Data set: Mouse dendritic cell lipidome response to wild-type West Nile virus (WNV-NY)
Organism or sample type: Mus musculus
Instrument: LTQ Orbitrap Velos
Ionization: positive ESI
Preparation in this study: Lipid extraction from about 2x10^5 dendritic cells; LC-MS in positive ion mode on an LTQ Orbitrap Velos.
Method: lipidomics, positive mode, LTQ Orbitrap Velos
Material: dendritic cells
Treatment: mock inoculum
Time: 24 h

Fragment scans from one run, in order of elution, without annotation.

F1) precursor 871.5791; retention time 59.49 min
strong (>30%): 611.607
medium (5-30%): 585.560 815.615 839.491 853.711
weak (<5%): 612.491 814.963

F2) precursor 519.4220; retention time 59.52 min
strong (>30%): 501.514
medium (5-30%): 281.256 448.660 502.505
weak (<5%): 219.168 234.298 247.276 255.186 311.386 393.363 403.386 446.886 463.440 473.461 475.732 483.539 487.418 491.498 499.884 500.589 503.306 510.172

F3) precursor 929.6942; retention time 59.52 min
strong (>30%): 201.093 369.187 370.190 371.194 841.418
medium (5-30%): 173.097 181.030 259.148 273.945 280.210 283.999 306.309 371.827 395.922 443.167 461.242 461.523 462.213 498.203 681.132

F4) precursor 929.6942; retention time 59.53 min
strong (>30%): 369.253 483.401 785.549 841.549 873.487
medium (5-30%): 370.262 371.227 469.421 582.328 637.417 638.400 639.391 669.939 673.656 784.560 817.510 840.597 897.582 911.740
weak (<5%): 259.234 527.528 665.400

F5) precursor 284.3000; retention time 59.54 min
strong (>30%): 248.303 249.273 266.230 267.261
medium (5-30%): 158.172 247.302
weak (<5%): 97.087 109.136 125.144 137.081 138.179 142.140 150.193 167.214 172.193 178.157 183.219 185.188 213.219 214.227 228.168 242.242

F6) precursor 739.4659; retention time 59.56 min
strong (>30%): 378.343 598.621 611.518 612.473 683.526 721.663 722.581
medium (5-30%): 184.141 265.325 311.264 458.336 466.744 496.551 543.470 603.524 627.502 651.501 679.005 679.764 693.557 697.395 703.857

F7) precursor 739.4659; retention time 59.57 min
strong (>30%): 598.600 612.552 683.374 721.652 722.527
medium (5-30%): 303.262 311.386 362.320 378.343 379.357 458.310 479.541 508.772 599.514 603.584 611.788 627.403 641.767 669.580 693.579 697.650 720.985

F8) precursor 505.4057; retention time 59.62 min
strong (>30%): 487.480 488.437
medium (5-30%): 277.259 281.191 379.255 393.390 433.449 461.539 469.537 497.085
weak (<5%): 193.146 225.150 235.156 241.282 282.176 325.305 449.450 451.550 460.513 475.317 489.351 490.235

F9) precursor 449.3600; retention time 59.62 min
strong (>30%): 141.102 290.172 291.228 393.079
medium (5-30%): 99.069 100.067 142.100 143.171 149.093 289.156 308.181 309.220 394.044 431.425
weak (<5%): 149.987 151.087 307.228 337.060 432.415

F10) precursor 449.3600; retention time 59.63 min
strong (>30%): 141.115 290.224 291.192 393.122
medium (5-30%): 85.108 99.110 142.100 289.093 308.183 309.229 394.134 431.442
weak (<5%): 149.012 150.036 151.064 196.991 307.269 336.995 430.498

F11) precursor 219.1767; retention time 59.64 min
strong (>30%): 141.011 163.120 203.198
medium (5-30%): 129.922 135.140 137.127 149.085 161.042 201.964

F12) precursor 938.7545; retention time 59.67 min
strong (>30%): 502.294 720.587
medium (5-30%): 256.252 373.347 456.274 503.373 601.462 626.656 662.122 664.676 721.551 742.565 764.544 780.609 784.754 792.705 824.439 853.893 882.647 893.353 921.001 921.787

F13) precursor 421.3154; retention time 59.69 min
strong (>30%): 365.286 403.449
medium (5-30%): 156.161 157.149 366.244 404.467
weak (<5%): 123.132 135.160 151.152 155.164 158.198 207.261 217.199 235.214 277.285 291.227 294.323 297.345 309.294 319.323 323.364 379.428

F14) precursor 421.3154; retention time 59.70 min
strong (>30%): 365.264 403.444
medium (5-30%): 156.133 157.158 295.262 309.319 375.400 385.407 402.437 404.453
weak (<5%): 123.166 135.172 151.070 169.114 193.223 291.266 294.367 305.370 325.317 361.430 366.213 371.422

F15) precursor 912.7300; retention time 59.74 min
strong (>30%): 466.313 652.656 838.725 894.833 904.280
medium (5-30%): 269.201 327.311 368.345 382.073 387.288 502.584 577.889 615.626 630.326 651.641 691.412 706.583 776.068 804.702 827.921 856.518 895.884

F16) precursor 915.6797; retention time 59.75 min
strong (>30%): 369.196 469.356 639.218 709.502 859.519 860.495 897.936
medium (5-30%): 287.108 311.261 386.347 387.316 417.386 473.345 529.524 583.265 629.461 653.247 708.866 820.315 857.671 873.652 898.745

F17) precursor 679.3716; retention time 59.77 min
strong (>30%): 184.075
medium (5-30%): 185.079 493.255 549.319 605.381
weak (<5%): 125.001 437.191 495.273

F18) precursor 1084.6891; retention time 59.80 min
strong (>30%): 627.644 1011.633 1028.719 1067.607
medium (5-30%): 498.865 622.746 643.111 714.440 916.412 955.595 972.621 1049.531 1052.878
weak (<5%): 465.407 733.855 783.508 810.754 880.558 1025.680 1035.869 1051.975 1068.400

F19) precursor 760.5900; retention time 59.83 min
strong (>30%): 184.035
weak (<5%): 184.872 315.389 508.109 575.676

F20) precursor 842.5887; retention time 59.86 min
strong (>30%): 184.075
medium (5-30%): 97.954 185.817 208.172 219.178 223.268 254.825 311.298 445.954 469.001 514.510 767.370 787.342
weak (<5%): 106.870

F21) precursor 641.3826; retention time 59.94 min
strong (>30%): 195.068 267.190 622.812 623.786 624.426
medium (5-30%): 283.352 340.133 341.058 357.227 435.285 437.421 438.428 447.397 452.383 480.458 536.626 564.626 585.473 605.492 606.641 625.256
weak (<5%): 451.367

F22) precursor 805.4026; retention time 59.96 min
strong (>30%): 116.969 184.076 195.038
medium (5-30%): 125.001 185.079
weak (<5%): 134.980 152.991

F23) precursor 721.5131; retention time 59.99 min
strong (>30%): 184.031 703.599
medium (5-30%): 185.077 395.318 397.392 580.650 649.667 674.688 678.517 686.464 704.699
weak (<5%): 309.304 353.287 362.299 363.218 437.517 532.522 563.406 597.535 615.630 661.252 663.797

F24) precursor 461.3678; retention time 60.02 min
strong (>30%): 99.053 141.102 155.127 289.123 303.132 307.190
medium (5-30%): 149.024 287.897 321.252 443.419

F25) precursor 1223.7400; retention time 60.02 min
strong (>30%): 499.249 500.249 556.314
medium (5-30%): 399.471 443.160 444.181 501.252 555.309 557.315 611.371 612.376 613.388 698.347 912.091 1029.274 1071.041 1159.695
weak (<5%): 184.208 281.826 283.958 295.820 1178.679

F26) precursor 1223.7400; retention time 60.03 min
strong (>30%): 500.309 556.368 611.495 612.463 613.433
medium (5-30%): 499.290 501.294 555.361 557.396
weak (<5%): 443.246 444.208 610.847

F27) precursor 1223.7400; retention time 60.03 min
strong (>30%): 556.329 611.412 612.405 613.388
medium (5-30%): 499.285 500.274 501.272 555.346 557.410
weak (<5%): 443.201 444.251 614.105

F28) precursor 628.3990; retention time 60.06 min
strong (>30%): 341.316 342.342
medium (5-30%): 269.164 339.339 343.306 572.493 593.516 610.610 611.627
weak (<5%): 270.291 286.998 383.295 396.300 568.595 586.851 609.537 613.628 619.662

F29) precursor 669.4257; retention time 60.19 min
strong (>30%): 611.510 651.719 652.593
medium (5-30%): 269.177 340.014 447.826
weak (<5%): 277.347 301.171 306.275 384.236 417.202 444.159 469.528 542.764 623.409 624.288 632.319 639.067 650.862

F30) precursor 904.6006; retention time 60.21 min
strong (>30%): 603.531 604.634 605.551 886.647
medium (5-30%): 325.207 392.359 469.352 513.311 620.384 623.459 633.718 635.520 691.398 724.619 772.372 830.891 843.750 844.949 848.925 868.359 874.360 887.738

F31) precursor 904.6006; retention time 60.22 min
strong (>30%): 603.709 605.586 633.601 886.691 887.735
medium (5-30%): 291.259 311.305 313.312 422.417 518.540 549.691 593.363 604.944 626.250 698.160 772.778 804.602 819.619 830.708 841.773 844.571 848.462

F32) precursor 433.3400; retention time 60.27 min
strong (>30%): 85.101 127.042 141.118 275.115 289.099 344.964 415.381
medium (5-30%): 99.125 148.942 293.103 307.273 320.902 322.958 342.985 343.976 349.352 363.094 377.061 397.453 416.343 433.345
weak (<5%): 335.413

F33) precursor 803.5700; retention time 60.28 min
strong (>30%): 219.137 220.123 785.730 786.540
medium (5-30%): 183.998 203.092 204.066 221.115 729.392 730.474 744.594 750.396 784.636
weak (<5%): 391.340 505.288 560.707 662.655 674.484 703.705 743.341 747.658 768.405

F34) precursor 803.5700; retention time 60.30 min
strong (>30%): 219.139 220.160 786.673
medium (5-30%): 184.088 203.111 204.137 221.140 730.528 744.541 750.591 768.584 784.889 785.835
weak (<5%): 504.414 561.450 562.370 674.131 703.758 709.229 729.278 743.567

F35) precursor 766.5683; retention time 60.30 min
strong (>30%): 184.075
medium (5-30%): 156.140 339.292 625.525
weak (<5%): 95.087 109.102 185.078 255.233 264.271 325.316 555.308

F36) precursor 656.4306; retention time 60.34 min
strong (>30%): 499.246 555.308
medium (5-30%): 443.182 611.372

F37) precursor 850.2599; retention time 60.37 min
strong (>30%): 184.075 355.073
medium (5-30%): 281.053 285.013 299.065 359.032 387.196
weak (<5%): 110.954 111.049 149.045 167.058 185.080 292.238 331.131 429.088 443.162 499.222 524.345 550.493 552.500 579.394 687.241

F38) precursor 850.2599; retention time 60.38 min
strong (>30%): 355.097 815.223
medium (5-30%): 266.972 281.117 341.064 371.158 429.124 445.143 503.161 519.293 549.584 550.598 551.639 576.966 577.708 578.687 579.584 643.402 814.161 832.703
weak (<5%): 223.108 297.074

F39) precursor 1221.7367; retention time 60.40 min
strong (>30%): 499.245 555.308
medium (5-30%): 443.181 611.371
weak (<5%): 281.349 344.670 371.973 502.615 502.662 648.566 730.986 816.216 1083.198 1114.458

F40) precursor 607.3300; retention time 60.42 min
strong (>30%): 279.115 280.111 336.179 494.257 550.334 551.329
medium (5-30%): 223.019 224.021 241.056 242.066 271.223 272.193 273.201 281.111 297.101 298.138 335.165 337.198 354.257 438.163 493.230 495.268

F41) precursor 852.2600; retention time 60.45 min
strong (>30%): 355.154 357.103 578.539 579.579 816.565 817.270
medium (5-30%): 283.190 356.143 371.099 373.199 429.185 430.145 445.278 447.218 503.096 505.124 551.612 552.611 580.593 793.484 833.783 834.679

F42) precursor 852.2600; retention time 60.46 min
strong (>30%): 355.101 579.472 817.142
medium (5-30%): 281.068 283.184 356.072 357.073 371.104 372.220 373.167 429.205 431.148 447.164 505.177 551.588 552.578 577.436 578.450 793.586 815.578 834.020 834.891

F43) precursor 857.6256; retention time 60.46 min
strong (>30%): 184.075 195.038
medium (5-30%): 116.969 185.079 219.177 275.240 311.297
weak (<5%): 186.083 230.186 414.940 427.724 446.837 468.370 613.982 617.965 693.411 707.738

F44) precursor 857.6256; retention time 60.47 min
strong (>30%): 219.120 275.224
medium (5-30%): 194.967 203.103 518.219 784.346 839.822 840.693
weak (<5%): 183.975 311.366 616.396 651.470 672.001 801.646 821.978 838.702

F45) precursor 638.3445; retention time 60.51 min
strong (>30%): 582.252
medium (5-30%): 393.093 394.097 449.137 450.140 525.185 526.190 581.250
weak (<5%): 97.102 99.027 147.118 337.029 469.131 613.158

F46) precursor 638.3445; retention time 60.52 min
strong (>30%): 582.295 621.411
medium (5-30%): 449.275 581.212 620.706
weak (<5%): 450.233 526.265 566.780 583.402 619.636

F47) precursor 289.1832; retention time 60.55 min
strong (>30%): 97.089 115.838 121.102 149.133 162.976 166.041 172.973 174.917 184.083 224.969 260.238

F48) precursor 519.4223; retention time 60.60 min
strong (>30%): 501.538
medium (5-30%): 253.235 254.232 281.267 309.363 459.455 463.431 477.350 483.684 500.567 502.515
weak (<5%): 221.101 237.292 249.219 255.316 265.296 361.417 417.509 465.666 473.540 476.367 487.484

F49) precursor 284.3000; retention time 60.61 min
strong (>30%): 249.293 266.236 267.234
medium (5-30%): 172.200 186.212 213.184
weak (<5%): 96.111 111.144 116.137 129.148 136.167 149.141 156.131 157.149 158.203 168.216 171.200 198.243 199.179 200.208 222.837 229.177

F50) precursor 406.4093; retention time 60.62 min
strong (>30%): 142.110
medium (5-30%): 389.368
weak (<5%): 247.257 265.195 371.374 388.443

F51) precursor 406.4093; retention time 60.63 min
strong (>30%): 142.116
medium (5-30%): 389.444
weak (<5%): 247.211 265.235

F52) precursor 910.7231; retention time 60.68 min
strong (>30%): 650.570
medium (5-30%): 283.155 284.080 311.330 628.699 649.660
weak (<5%): 334.093 339.374 341.380 348.253 390.348 503.370 558.480 609.741 637.792 667.581 668.529 677.672 756.463 847.949 850.787 854.509

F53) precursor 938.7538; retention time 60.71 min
strong (>30%): 720.479 938.751
medium (5-30%): 283.279 311.317 317.193 502.376 506.671 522.683 553.842 591.604 601.372 701.558 749.732 782.699 808.639 816.805 880.666 882.720 894.593 895.813 920.713 921.893

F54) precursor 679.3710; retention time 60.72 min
strong (>30%): 184.076
medium (5-30%): 185.079 549.312 605.383
weak (<5%): 102.910 105.071 134.031 173.100 475.894 661.438

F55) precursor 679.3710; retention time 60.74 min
strong (>30%): 184.022 623.470 661.549
medium (5-30%): 607.610 662.490
weak (<5%): 185.108 290.296 309.323 323.288 395.291 423.682 442.290 465.336 551.621 567.493 605.482 611.362 619.472 621.599 622.558 633.605 637.423

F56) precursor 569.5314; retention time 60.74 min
strong (>30%): 457.174
medium (5-30%): 270.961 401.110 513.238 513.351
weak (<5%): 96.045 141.844 175.954 184.853 251.010 280.884 312.303 323.065 330.341 340.723 362.132 405.148 454.930 499.222

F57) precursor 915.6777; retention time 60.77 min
strong (>30%): 469.402 787.498 857.574 897.679
medium (5-30%): 368.182 615.536 639.352 649.810 651.323 652.492 655.641 656.741 699.546 764.761 785.644 786.358 830.564 859.320 869.763 870.632 885.921 898.572

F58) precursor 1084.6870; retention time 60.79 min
strong (>30%): 1011.597 1067.542
medium (5-30%): 422.341 614.320 798.538 900.875 955.508 1012.444 1028.705
weak (<5%): 311.277 478.355 518.537 744.423 767.620 812.733 813.368 862.728 926.812 972.092 986.658 1025.012 1064.003

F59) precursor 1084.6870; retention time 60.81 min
strong (>30%): 1011.656 1028.769 1067.242 1067.883
medium (5-30%): 419.431 422.412 718.916 724.738 803.759 895.876 939.867 971.526 1008.999 1029.871
weak (<5%): 460.125 467.515 581.969 627.655 667.415 915.645 917.188 1042.872

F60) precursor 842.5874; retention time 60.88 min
strong (>30%): 184.075
medium (5-30%): 185.080 219.177 675.211 731.279 767.366 787.337
weak (<5%): 108.109 125.001 148.006 159.938 266.005 330.185 535.556 570.310 571.586 647.233 657.706 697.398
